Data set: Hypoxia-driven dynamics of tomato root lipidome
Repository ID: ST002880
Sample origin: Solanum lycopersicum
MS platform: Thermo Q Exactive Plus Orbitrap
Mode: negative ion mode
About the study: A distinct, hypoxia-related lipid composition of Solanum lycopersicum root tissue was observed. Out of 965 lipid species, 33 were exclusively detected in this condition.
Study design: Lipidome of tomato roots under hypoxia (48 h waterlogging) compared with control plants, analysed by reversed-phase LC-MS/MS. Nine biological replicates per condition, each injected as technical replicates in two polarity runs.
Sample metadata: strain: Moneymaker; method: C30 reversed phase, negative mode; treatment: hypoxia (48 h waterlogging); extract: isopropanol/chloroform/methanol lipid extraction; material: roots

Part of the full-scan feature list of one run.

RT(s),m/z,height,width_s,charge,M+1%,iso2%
649,163.8964,5.6e4,26,-,-,-
650,618.4777,5.7e5,18,1,38,8
650,303.8986,2.6e5,50,1,25,10
650,341.8575,1.6e5,50,-,-,-
650,257.9086,1.2e5,35,-,-,-
650,115.8785,9.9e4,24,-,-,-
650,332.8268,8.6e4,24,-,-,-
650,206.8828,7.8e4,42,-,-,-
650,158.8922,6.5e4,40,-,-,-
650,340.8598,6.4e4,37,-,-,-
650,343.8527,6.3e4,34,-,-,-
650,115.9405,6.2e4,57,-,-,-
650,116.8860,5.9e4,47,-,-,-
650,204.8821,5.5e4,45,-,-,-
652,778.5033,2.3e5,13,1,51,14
654,824.5452,1.9e5,15,1,44,-
654,112.9884,1.7e5,126,-,-,-
654,118.9315,9.0e4,58,-,-,-
654,183.8972,5.5e4,48,-,-,-
654,159.9819,5.2e4,58,-,-,-
655,682.4460,3.8e5,11,1,44,-
655,145.9256,1.2e5,56,-,-,-
655,193.9307,5.6e4,31,-,-,-
655,202.9391,5.3e4,37,-,-,-
657,342.8553,2.2e5,40,-,-,-
657,160.8917,1.1e5,56,-,-,-
657,816.5405,6.7e4,16,-,-,-
658,722.4774,2.9e5,13,1,36,12
658,211.0794,2.4e5,10,1,12,-
658,752.5238,2.1e5,15,1,46,-
658,261.9143,7.4e4,52,-,-,-
660,957.5799,8.1e4,18,1,63,-
662,134.8934,3.7e5,13,-,-,-
662,226.9782,3.4e5,34,1,9,-
662,112.9450,1.7e5,16,-,-,-
662,158.9092,8.3e4,13,-,-,-
662,113.0243,7.2e4,21,-,-,-
663,717.4717,2.1e5,15,1,47,-
663,793.5122,1.1e5,15,-,-,-
663,773.5172,6.2e4,15,-,-,-
